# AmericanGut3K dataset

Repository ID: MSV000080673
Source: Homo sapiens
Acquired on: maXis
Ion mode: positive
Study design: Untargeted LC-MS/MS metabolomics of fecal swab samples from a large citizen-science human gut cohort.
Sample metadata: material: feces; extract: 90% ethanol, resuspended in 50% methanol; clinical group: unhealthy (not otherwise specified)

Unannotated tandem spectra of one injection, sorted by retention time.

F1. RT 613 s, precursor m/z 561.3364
{"x": [282.2739,310.3112,515.3102,558.4545,559.3814,559.5178,559.5950],
 "rel_int": [42,53,48,45,999,142,48]}

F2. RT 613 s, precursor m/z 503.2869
{"x": [158.9886,196.9750,241.1567,321.1523,399.2366,457.2214,457.2752,458.2752,459.2960,462.2331,500.3674,501.3472,501.3828,503.2819],
 "rel_int": [40,48,34,48,38,36,207,69,34,29,121,29,65,999]}

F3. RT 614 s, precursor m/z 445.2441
{"x": [262.9662,341.1934,357.1928,361.2024,399.2300,401.2448,425.2633,437.9836,442.3262,443.2183,443.2997,443.3355,445.2428],
 "rel_int": [26,24,41,33,125,28,27,31,26,26,284,202,999]}

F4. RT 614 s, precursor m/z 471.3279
{"x": [90.9770,244.0303,262.8123,265.1620,290.1585,385.2663,424.9458,451.3488,468.2201,469.2144,469.3953,471.3296],
 "rel_int": [116,46,44,54,54,52,48,44,60,44,56,999]}

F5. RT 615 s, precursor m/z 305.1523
{"x": [138.9092,218.9133,264.9222,303.1381,303.2497,303.2880],
 "rel_int": [373,253,388,999,268,403]}

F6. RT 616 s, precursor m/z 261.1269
{"x": [132.0705,147.0762,186.0858,188.0755,201.0933,251.9167,261.1297],
 "rel_int": [107,85,76,64,76,110,999]}

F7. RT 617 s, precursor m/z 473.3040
{"x": [101.0711,140.0725,449.0396,470.4342,470.5326,471.3320,471.3776,473.2996],
 "rel_int": [70,51,44,43,56,999,81,218]}

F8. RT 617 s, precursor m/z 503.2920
{"x": [80.9474,206.1211,260.2510,281.1059,283.8306,327.2353,343.1754,411.2754,412.2818,417.2240,437.2024,443.0707,457.2757,458.2892,462.9800,485.3491,501.3062,501.3474,501.3758,503.2850],
 "rel_int": [60,46,94,60,36,46,34,34,50,40,40,48,111,107,38,36,44,54,105,999]}

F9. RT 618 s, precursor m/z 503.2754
{"x": [154.0586,165.1622,243.1695,416.9820,427.9583,432.9776,434.8926,437.1826,438.1570,445.2547,457.1795,457.2357,457.2840,466.9565,483.1385,484.4879,486.3518,496.8041,500.7580,501.2993,501.3528,503.2822],
 "rel_int": [31,34,27,35,24,21,28,26,24,45,27,43,33,43,21,27,28,20,22,24,85,999]}

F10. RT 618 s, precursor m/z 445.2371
{"x": [118.0823,140.0444,195.0378,275.0856,342.1867,343.2033,358.9426,359.0381,399.2341,403.1075,422.9982,439.9970,443.1887,443.2510,443.2960,445.2411],
 "rel_int": [50,59,41,37,43,31,31,65,91,63,80,57,59,50,339,999]}

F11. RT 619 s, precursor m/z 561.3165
{"x": [175.1576,310.3213,411.2691,457.2660,515.3187,516.3181,516.3777,517.3320,559.3830,559.5164],
 "rel_int": [46,84,54,56,71,57,43,46,999,434]}

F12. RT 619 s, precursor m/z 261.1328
{"x": [164.0750,176.1063,203.8816,215.8891,217.2736,228.8967,261.1346],
 "rel_int": [74,91,53,58,89,53,999]}

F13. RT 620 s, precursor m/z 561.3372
{"x": [217.1491,257.2035,285.1409,302.2896,310.3076,477.1260,479.3258,505.3190,515.3177,516.3343,521.2214,558.4053,559.1680,559.3823,559.5154],
 "rel_int": [51,67,51,73,55,51,112,55,151,46,48,50,53,999,314]}

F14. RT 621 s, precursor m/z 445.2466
{"x": [116.9710,249.0689,358.9862,359.0423,399.2345,400.2425,432.0812,442.3798,443.2164,443.2957,443.3417],
 "rel_int": [95,151,117,89,279,179,156,95,156,999,424]}

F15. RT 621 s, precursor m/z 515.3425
{"x": [154.9756,218.9155,283.2506,294.2426,344.8674,413.3445,430.9717,469.2968,472.9238,473.0040,476.7711,476.9760,495.3352,512.3536,512.4775,512.5131,513.1385,513.4884],
 "rel_int": [522,386,999,522,477,500,591,749,500,818,409,613,522,613,454,658,386,386]}

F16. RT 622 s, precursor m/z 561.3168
{"x": [124.0851,457.2773,458.2793,479.3129,515.3162,558.4438,559.3816,559.5250],
 "rel_int": [41,97,87,46,118,58,999,289]}

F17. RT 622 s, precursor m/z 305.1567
{"x": [91.0528,116.9674,154.0656,164.1132,287.3058,303.1454,303.3125,305.1577],
 "rel_int": [43,37,36,52,29,134,27,999]}

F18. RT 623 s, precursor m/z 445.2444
{"x": [133.0903,161.0964,260.9827,285.1367,318.9937,341.1911,353.1922,359.0368,375.1377,399.2333,403.2075,406.9943,424.9932,443.3084,445.2393],
 "rel_int": [105,41,43,33,60,76,45,36,55,69,67,29,34,256,999]}

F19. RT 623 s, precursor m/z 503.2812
{"x": [165.0899,191.1431,243.1222,283.1551,311.2915,341.1046,359.7652,390.2886,394.9715,399.2335,400.2489,437.1817,444.3897,445.9944,457.2832,458.2774,461.1263,500.3351,500.5232,501.2068,501.3453,503.2780],
 "rel_int": [51,39,43,65,47,65,33,61,43,131,49,41,41,63,141,45,53,53,39,71,71,999]}

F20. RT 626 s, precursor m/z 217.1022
{"x": [80.9503,148.9387,171.9398,176.9519,180.0586,217.1044],
 "rel_int": [220,83,60,86,120,999]}

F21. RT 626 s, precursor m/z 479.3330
{"x": [98.9846,124.9367,228.0925,231.9931,232.9076,243.0423,272.2622,311.1357,312.1344,363.1571,387.1018,432.3513,476.2926,476.9872,477.3154,479.3287],
 "rel_int": [270,55,38,39,41,39,44,84,46,46,58,65,29,41,94,999]}

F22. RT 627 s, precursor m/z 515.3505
{"x": [137.0609,173.8742,230.0981,262.7959,266.9276,283.2683,367.1196,411.1006,466.9946,469.3299,494.2433,505.2976,512.2940,512.4983,513.3145,513.3822,513.5138,515.3541],
 "rel_int": [36,36,28,36,35,32,23,38,51,31,38,44,50,118,76,54,60,999]}

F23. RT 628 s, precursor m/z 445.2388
{"x": [80.9490,168.0700,176.0665,183.0696,216.9122,283.1416,313.3339,341.1468,341.1975,344.8945,390.2108,399.2314,443.0616,443.2986,443.3390,445.2397],
 "rel_int": [35,33,36,38,36,28,43,39,30,38,52,98,66,225,263,999]}

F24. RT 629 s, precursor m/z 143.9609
{"x": [103.9548,121.9661,131.9626],
 "rel_int": [40,999,228]}

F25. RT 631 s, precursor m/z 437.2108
{"x": [80.9783,87.0400,98.9843,115.9653,117.9608,140.0137,171.8927,175.0369,195.0188,242.2999,344.1512,348.9302,396.9899,421.3369,435.2375,435.4849],
 "rel_int": [79,68,999,59,41,79,45,52,56,75,47,75,68,45,54,63]}

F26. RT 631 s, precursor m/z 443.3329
{"x": [145.0873,249.1700,264.9869,276.9518,277.0214,341.1900,353.2298,372.9594,396.9200,399.2297,401.0402,425.3066,429.1986,441.1349,441.2016,441.2843],
 "rel_int": [285,517,517,892,392,999,785,357,357,660,303,428,482,392,624,321]}
